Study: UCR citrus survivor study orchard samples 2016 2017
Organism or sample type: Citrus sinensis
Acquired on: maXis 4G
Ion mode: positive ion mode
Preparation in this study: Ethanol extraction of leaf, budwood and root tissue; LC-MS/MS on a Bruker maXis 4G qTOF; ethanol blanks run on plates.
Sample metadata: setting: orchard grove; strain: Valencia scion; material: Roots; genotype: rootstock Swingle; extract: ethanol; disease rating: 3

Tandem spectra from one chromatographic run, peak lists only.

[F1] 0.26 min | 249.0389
101.007	4
104.106	24
105.109	5
116.065	3
129.002	9
143.017	10
145.029	5
147.011	7
148.009	4
155.016	6
161.027	5
171.013	5
171.992	3
173.022	8
177.020	4
189.029	10
190.019	5
191.044	6
192.007	4
202.051	4
203.053	3
207.034	6
221.047	7
223.065	4
225.024	4
232.006	3
241.031	3
249.039	100

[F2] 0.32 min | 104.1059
86.061	8
87.043	11
104.106	100

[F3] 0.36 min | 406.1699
150.090	100
151.093	9
168.101	57
169.105	6
215.015	33

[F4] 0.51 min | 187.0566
85.027	10
86.060	7
116.031	4
117.066	4
131.001	9
142.087	6
143.033	6
144.064	11
145.031	5
147.951	5
150.000	7
153.092	9
159.967	6
163.967	5
164.017	7
165.967	8
168.945	7
176.030	5
177.043	14
178.019	3
181.947	5
181.969	5
187.056	100

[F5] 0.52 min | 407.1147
85.018	8
120.060	8
121.067	8
138.062	8
144.074	7
144.100	19
147.066	7
149.025	7
155.001	7
157.053	8
159.064	9
164.016	8
175.025	6
177.024	7
185.045	8
185.136	7
187.063	14
191.074	7
197.021	7
218.109	7
219.018	12
237.028	7
250.087	7
353.089	8
363.126	39
391.069	7
405.103	13
407.109	100

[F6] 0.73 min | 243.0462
127.982	1
131.049	2
141.013	2
147.039	4
162.059	1
163.032	2
164.024	2
177.051	3
182.022	3
188.070	3
189.030	2
189.056	6
190.024	3
193.035	2
196.918	2
197.098	2
198.073	2
210.971	2
213.055	2
214.067	2
216.035	2
217.028	2
224.100	2
224.166	2
231.085	2
232.052	2
236.057	2
243.045	100

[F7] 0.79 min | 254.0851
89.024	8
107.034	10
117.017	17
131.050	6
136.039	6
141.014	7
145.012	53
163.059	7
179.065	8
182.002	9
184.986	13
195.003	9
195.079	9
203.936	6
211.027	10
219.018	11
219.047	100
220.054	16
221.049	9
222.158	12
224.082	6
232.050	6
233.027	7
234.944	21
235.950	9
238.079	7
243.064	7
254.082	12

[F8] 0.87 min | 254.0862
117.023	14
131.047	14
145.014	24
158.927	14
164.988	14
175.123	21
177.005	11
177.050	20
186.031	14
188.998	13
192.035	11
198.937	13
200.044	14
201.009	13
207.042	11
208.091	11
210.073	14
214.024	25
216.929	11
219.046	100
220.045	15
223.062	12
234.953	43
235.054	12
235.938	11
236.933	16
237.066	15
254.085	44

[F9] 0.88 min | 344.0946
82.034	6
138.049	25
139.052	6
145.087	5
147.044	8
151.040	11
166.070	6
169.049	6
177.055	6
182.042	30
186.056	6
203.053	9
215.066	13
222.083	7
227.063	6
255.903	6
266.998	7
274.262	7
293.017	7
300.988	7
301.083	16
304.031	6
322.956	5
327.149	8
332.389	8
340.949	6
342.110	11
344.092	100

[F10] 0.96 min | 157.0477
96.987	11
106.988	9
111.028	6
111.043	33
112.047	9
116.976	10
117.974	4
125.001	25
129.975	7
130.019	9
130.949	8
133.975	20
139.037	10
140.954	4
141.027	13
141.073	9
144.980	10
157.047	100

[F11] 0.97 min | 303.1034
121.066	8
131.046	5
141.052	7
156.069	8
156.956	5
156.997	7
157.065	6
182.083	6
185.128	6
193.057	11
210.046	7
227.046	5
231.018	5
234.988	11
237.975	6
246.104	6
247.024	7
250.068	6
253.050	9
259.012	7
259.097	33
260.102	5
264.916	7
278.018	7
278.986	7
288.052	5
294.083	6
303.102	100

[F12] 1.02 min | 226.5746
97.967	25
100.030	28
133.976	24
148.956	32
149.061	40
159.045	36
159.974	54
162.091	28
166.961	29
168.966	26
170.070	41
175.040	32
176.980	35
183.890	36
184.960	54
193.133	43
198.967	26
206.063	29
207.984	49
211.071	64
211.132	27
213.058	37
215.066	100
216.043	26
216.980	28
217.075	25
223.052	41
224.070	25

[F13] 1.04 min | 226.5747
84.041	23
91.055	24
121.028	46
128.077	29
140.038	24
146.026	40
147.043	25
158.976	28
160.994	40
161.967	28
163.036	25
172.047	29
175.039	100
184.962	70
185.061	29
187.082	30
190.022	27
197.947	30
201.093	42
203.025	23
204.975	24
206.079	39
207.075	36
212.949	24
214.058	36
214.079	25
218.059	29
221.948	28

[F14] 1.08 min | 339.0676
105.017	15
116.074	7
116.973	7
121.022	6
127.036	14
145.050	13
151.045	9
155.034	15
157.068	6
158.993	6
172.075	8
178.047	9
191.043	7
193.039	6
210.095	6
219.083	8
249.060	22
259.050	7
260.172	7
270.147	8
274.029	8
279.049	6
292.985	7
295.061	10
318.073	6
337.069	8
337.103	72
339.064	100

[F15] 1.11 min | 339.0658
81.031	27
105.015	39
109.025	18
127.036	24
141.053	23
144.986	23
145.045	42
151.038	39
155.073	29
161.057	21
173.090	20
176.067	24
181.083	23
191.037	21
201.077	20
202.014	22
208.080	26
212.039	21
249.059	51
259.022	21
293.037	26
307.100	35
319.130	26
321.178	24
335.991	24
337.066	22
337.106	100
337.144	46

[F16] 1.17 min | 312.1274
77.036	6
83.049	9
97.026	4
105.033	100
105.133	4
109.024	4
113.054	7
119.034	4
121.062	6
123.043	10
127.035	8
145.048	12
147.029	4
149.060	14
158.997	5
163.115	5
164.012	4
174.898	4
177.057	6
195.017	4
198.034	4
231.049	7
249.041	4
275.085	5
283.075	3
290.119	5
297.052	6
310.144	5

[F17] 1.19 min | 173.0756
84.951	3
85.063	4
115.053	5
123.038	4
127.071	100
148.085	4
150.015	20
150.074	45
165.042	4
165.069	5
171.063	3
173.073	9

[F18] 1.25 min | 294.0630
83.049	86
86.058	9
101.061	5
118.011	5
118.032	100
119.036	3
120.027	3
127.039	5
151.023	5
160.043	4
171.081	7
175.022	8
188.035	6
189.145	3
208.058	5
235.028	5
239.005	4
247.040	4
249.009	4
251.994	4
260.062	7
273.060	4
281.043	3
282.071	4
294.060	28

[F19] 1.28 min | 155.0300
100.108	21
129.019	13
131.035	11
131.973	10
136.079	11
142.984	8
155.032	100

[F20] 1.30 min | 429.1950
89.105	12
121.067	15
132.077	14
145.028	20
145.050	26
147.041	23
148.050	20
150.090	100
151.033	16
153.098	11
154.051	28
163.030	11
177.057	37
178.053	19
182.083	21
182.114	16
216.799	11
225.017	13
227.093	15
232.063	12
236.997	12
263.000	12
329.060	13
353.137	14
394.186	19
412.197	28
427.123	14
427.204	40

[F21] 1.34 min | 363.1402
86.036	8
119.090	4
147.041	11
166.055	6
174.057	5
186.102	4
192.033	5
194.086	4
209.036	6
213.048	4
216.038	4
229.025	5
229.098	5
260.104	5
265.109	4
275.114	4
276.108	4
278.110	17
303.087	4
304.090	18
307.889	4
316.096	5
317.115	13
318.113	6
327.044	4
359.075	5
361.064	6
361.110	100

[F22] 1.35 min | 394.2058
127.036	12
145.051	6
177.008	12
189.081	11
190.027	6
195.102	7
197.017	7
199.096	7
213.128	6
217.051	7
249.065	7
256.088	6
285.015	7
290.162	26
291.160	7
295.071	6
308.169	83
310.177	6
340.072	9
343.031	7
371.027	11
375.130	9
376.228	15
377.124	6
378.263	6
392.187	14
392.225	8
394.208	100

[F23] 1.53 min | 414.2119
93.067	3
95.051	3
97.027	7
112.074	5
119.048	3
121.063	15
127.037	14
130.087	9
136.060	12
136.080	3
137.063	5
145.030	2
145.046	3
149.055	4
149.130	2
152.106	18
153.109	3
167.071	3
174.074	35
175.059	3
175.077	2
177.049	8
395.120	2
396.202	13
411.085	3
412.090	6
412.142	12
414.211	100

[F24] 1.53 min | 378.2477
129.070	7
145.047	10
147.042	36
149.060	7
158.106	7
159.117	7
165.092	8
177.045	7
180.100	7
181.086	7
186.055	8
199.094	9
200.063	7
218.078	8
231.051	7
233.026	18
250.181	8
324.215	9
332.957	7
337.050	9
342.230	56
343.230	18
360.237	100
361.241	15
362.256	8
376.204	10
376.234	7
378.246	56

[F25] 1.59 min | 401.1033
105.032	5
123.079	4
137.058	4
138.054	4
145.026	4
147.038	7
177.005	5
177.053	100
178.041	3
184.064	7
191.038	3
203.085	3
207.072	3
269.085	3
285.061	4
315.104	4
349.069	3
356.094	3
357.115	11
358.117	6
371.028	3
382.998	3
385.112	4
401.104	53

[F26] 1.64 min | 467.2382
109.028	4
121.063	3
127.038	4
134.061	3
145.025	4
145.050	3
160.074	16
161.074	3
163.040	5
163.079	4
165.114	3
166.083	3
177.053	9
178.076	4
182.123	3
183.135	3
220.119	5
231.144	3
266.106	3
269.033	4
288.044	3
364.153	4
371.072	4
404.171	3
465.088	3
465.192	12
465.233	4
467.237	100

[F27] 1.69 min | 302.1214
85.030	26
109.019	28
110.030	27
113.057	33
119.084	26
124.040	27
130.083	27
134.025	27
137.060	47
140.069	64
145.044	34
153.070	48
164.070	81
174.968	32
179.026	27
182.077	100
201.011	31
205.097	41
206.078	100
210.145	31
229.030	31
236.086	43
239.023	48
248.093	30
259.100	56
263.316	31
283.070	67
294.096	42

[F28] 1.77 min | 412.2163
83.048	7
98.030	9
99.044	7
121.023	6
127.038	26
145.027	15
145.048	12
160.127	8
161.080	8
177.055	34
178.054	8
184.954	7
185.115	6
186.107	8
233.023	10
234.035	12
245.098	15
249.036	8
263.111	7
267.012	7
307.074	9
393.131	8
397.199	9
406.685	7
410.072	38
410.112	9
410.250	12
412.216	100

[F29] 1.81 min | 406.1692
85.028	6
105.017	5
109.028	5
112.075	63
121.100	8
127.036	6
140.069	94
145.025	8
145.046	10
151.078	5
158.079	17
165.136	5
177.053	29
207.059	5
225.073	7
225.149	9
228.105	9
233.030	5
249.066	8
266.105	11
284.065	6
284.112	100
285.116	7
289.110	5
302.124	28
303.120	5
371.161	5
404.159	6

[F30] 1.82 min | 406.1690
112.074	78
113.079	5
127.038	7
137.092	6
140.069	76
141.075	7
149.096	5
158.081	36
175.038	5
177.055	10
178.055	12
187.142	5
189.124	8
218.071	5
225.076	10
228.104	7
233.034	7
266.099	16
267.108	5
284.112	100
285.121	11
302.097	7
302.121	14
365.110	7
367.096	5
388.159	11
402.821	5
404.117	5

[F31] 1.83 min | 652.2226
146.027	9
158.058	8
203.068	8
207.066	17
222.082	9
264.089	9
288.083	15
317.062	9
325.066	12
326.072	8
327.066	8
330.097	9
348.107	8
358.123	10
366.117	12
382.131	17
384.124	10
400.140	18
401.141	8
454.155	9
484.165	8
502.173	20
503.182	9
515.187	10
520.171	10
532.194	8
649.241	11
652.226	100

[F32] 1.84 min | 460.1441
79.013	5
85.028	7
113.020	6
127.039	10
149.094	12
154.051	18
166.047	23
176.032	43
177.048	15
178.052	5
194.044	100
195.049	8
207.140	6
208.027	5
212.051	20
280.073	5
289.052	7
292.079	6
298.090	9
320.070	19
327.087	10
338.087	61
339.080	8
356.099	38
357.100	12
413.183	5
442.139	7
458.167	5

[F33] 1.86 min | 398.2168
105.018	12
112.076	7
113.060	6
113.095	4
127.039	6
130.086	35
131.108	4
145.025	6
145.045	5
151.073	5
151.104	4
153.018	4
159.024	5
161.132	4
162.052	4
164.999	3
167.067	4
174.075	100
175.082	8
177.053	21
187.110	3
193.095	4
205.115	3
207.069	5
249.060	6
297.104	4
369.104	6
398.219	95

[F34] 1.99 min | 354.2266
105.072	4
127.044	5
129.984	4
130.086	100
131.088	5
137.055	4
147.047	7
148.042	4
175.038	7
183.025	5
207.069	28
230.081	5
231.057	5
245.045	11
257.032	5
272.042	11
282.065	8
287.104	7
290.060	11
300.078	4
312.111	4
321.057	6
323.060	7
326.980	4
332.061	11
335.160	5
341.047	5
354.225	56

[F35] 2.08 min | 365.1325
97.026	16
125.063	15
127.000	19
131.044	14
141.081	15
144.100	18
152.069	23
163.067	16
166.040	20
177.005	15
178.057	17
189.096	15
205.084	15
207.065	20
215.069	25
229.076	15
233.023	16
245.090	52
261.107	22
263.100	55
287.096	18
305.112	100
306.125	24
315.081	21
317.067	16
318.123	16
323.125	52
324.128	15

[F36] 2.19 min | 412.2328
121.099	5
124.076	6
127.033	6
128.047	4
128.068	9
129.072	7
142.087	10
149.093	10
160.074	5
165.050	6
177.054	8
177.131	4
179.087	5
188.089	100
189.097	14
203.144	4
231.047	6
248.124	12
253.142	6
260.027	4
319.070	5
392.092	5
393.131	5
394.133	5
395.108	4
395.142	5
410.184	11
412.231	67

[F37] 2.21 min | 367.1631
147.046	7
151.071	19
156.079	6
170.058	11
172.071	11
174.059	7
175.033	14
179.031	6
207.064	44
208.065	9
212.071	15
213.024	6
231.051	12
249.057	11
250.075	7
259.040	10
259.136	6
260.886	6
277.043	12
278.057	14
307.081	8
320.095	7
324.118	7
325.133	12
336.122	53
337.123	9
351.109	10
367.161	100

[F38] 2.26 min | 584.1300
283.058	13
295.054	7
313.069	41
314.079	8
329.060	6
369.032	14
370.035	6
387.038	43
388.036	7
391.029	8
397.095	10
398.092	6
405.051	26
406.056	7
415.098	11
416.099	6
417.052	18
433.115	21
434.123	6
437.084	18
455.090	23
458.086	8
471.061	7
489.071	6
518.112	8
565.159	11
581.174	7
584.130	100

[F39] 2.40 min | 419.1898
85.027	6
109.068	7
109.099	6
113.093	32
127.039	26
133.099	10
145.047	18
151.109	13
153.125	16
155.141	14
159.028	12
169.121	100
170.125	14
171.107	6
171.138	8
172.143	6
176.067	10
192.099	11
223.130	6
231.043	13
243.162	17
249.062	11
253.106	6
281.146	6
334.113	6
385.136	8
417.172	22
419.190	71

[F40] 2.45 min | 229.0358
81.031	29
93.070	30
97.025	55
127.040	70
128.976	29
129.074	35
142.999	35
144.056	41
145.047	42
147.042	69
153.008	27
158.998	29
159.063	40
160.994	54
163.039	37
173.057	34
178.990	56
183.080	41
187.044	58
187.082	100
199.036	34
211.026	31
211.070	30
212.927	36
213.056	94
214.058	88
225.088	31
229.037	55

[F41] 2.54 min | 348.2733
109.097	2
121.103	1
136.081	2
147.042	1
147.118	2
169.053	1
177.009	2
181.084	2
197.065	2
225.080	2
236.079	1
236.858	2
271.131	2
273.070	6
276.067	2
276.231	2
281.106	2
294.253	2
298.136	2
299.083	1
312.254	3
328.085	9
328.234	2
329.255	2
330.263	7
331.271	2
346.256	19
348.272	100

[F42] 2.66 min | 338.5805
97.032	17
139.116	17
159.110	13
161.013	14
166.087	24
177.048	16
178.049	12
195.019	14
198.088	12
203.012	27
209.032	17
219.016	16
222.051	20
231.075	14
237.023	15
241.942	13
271.060	100
272.060	23
275.033	13
277.070	13
285.235	16
287.070	17
293.257	17
299.038	12
300.042	15
316.019	14
317.086	14
320.116	14

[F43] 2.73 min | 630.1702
85.027	10
129.053	11
147.065	5
153.017	10
177.054	11
195.027	4
301.070	6
303.085	100
304.089	22
305.094	3
325.074	7
331.102	4
345.092	4
359.041	7
377.051	10
395.063	12
449.139	12
463.120	4
465.138	14
466.144	4
476.115	21
477.119	5
483.116	4
503.083	4
521.087	4
611.197	10
612.202	4
630.175	51

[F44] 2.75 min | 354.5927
128.042	10
128.977	11
145.026	14
153.017	13
177.055	20
178.081	10
185.012	11
189.001	12
193.117	13
198.800	10
208.077	19
215.019	11
225.055	10
227.081	10
250.042	11
252.265	11
303.087	34
305.097	10
321.033	11
322.116	17
325.069	36
333.080	12
334.075	11
336.079	12
342.712	10
343.008	12
343.088	100
343.815	11

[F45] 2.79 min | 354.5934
85.027	12
120.079	11
130.999	13
133.934	14
167.057	12
177.053	14
197.119	15
210.992	16
219.014	21
228.109	11
231.113	14
234.057	15
242.067	10
271.124	10
283.088	22
286.042	28
297.857	13
301.071	100
302.080	17
303.082	19
320.092	12
325.069	25
333.079	17
334.084	15
334.155	16
336.091	11
343.079	23
352.668	11

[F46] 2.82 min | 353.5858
110.972	12
133.099	19
137.056	11
144.830	11
149.993	12
151.970	11
153.089	14
159.997	10
175.041	11
200.986	13
207.065	12
209.109	11
219.019	15
219.172	14
228.029	13
249.132	13
259.070	12
261.254	15
267.010	11
286.047	32
291.818	12
293.078	11
301.069	100
304.987	11
327.134	10
333.079	20
336.257	14
339.086	11

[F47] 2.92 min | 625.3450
123.119	7
127.037	7
127.109	10
139.111	26
145.049	7
149.131	7
157.124	7
167.145	8
175.035	9
177.057	10
181.119	7
207.064	32
277.262	6
293.246	6
305.245	17
306.253	9
307.103	8
307.268	7
317.065	100
318.069	22
323.258	19
325.289	6
341.269	15
343.282	5
347.069	7
359.278	8
622.030	13
623.252	7

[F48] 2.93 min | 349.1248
86.097	3
121.100	3
139.131	3
145.026	5
150.049	3
155.048	3
157.098	3
164.068	3
168.028	4
175.046	3
182.080	16
183.152	4
201.009	5
201.106	3
203.027	4
206.043	3
245.114	35
246.107	4
257.025	3
259.047	3
260.051	3
269.139	3
315.043	4
325.073	3
329.392	3
332.055	5
347.073	21
349.124	100

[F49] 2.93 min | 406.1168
124.988	5
251.095	6
253.113	7
259.040	3
261.070	7
264.064	3
269.105	9
271.122	4
279.090	34
297.100	100
298.103	12
315.111	12
339.119	4
365.102	3
383.101	41
384.106	7

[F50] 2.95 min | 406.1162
81.033	9
134.054	9
138.057	8
152.072	8
154.064	9
207.066	9
210.083	9
219.042	8
219.092	8
251.097	11
261.088	8
271.125	9
279.093	24
297.098	100
298.106	9
301.015	10
315.114	9
347.173	9
358.078	10
367.076	9
373.233	12
377.070	9
379.165	9
383.106	27
386.979	10
387.146	9
388.113	9
400.228	8

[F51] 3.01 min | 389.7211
86.072	20
97.065	27
127.037	64
137.054	22
157.133	23
191.120	20
195.027	23
231.052	21
233.160	24
237.027	27
250.020	20
254.144	19
255.104	23
259.119	18
262.154	22
272.890	22
287.127	19
293.136	25
303.080	29
340.022	18
340.705	20
341.201	21
350.970	24
377.143	23
380.657	20
383.110	23
388.103	20
389.723	100
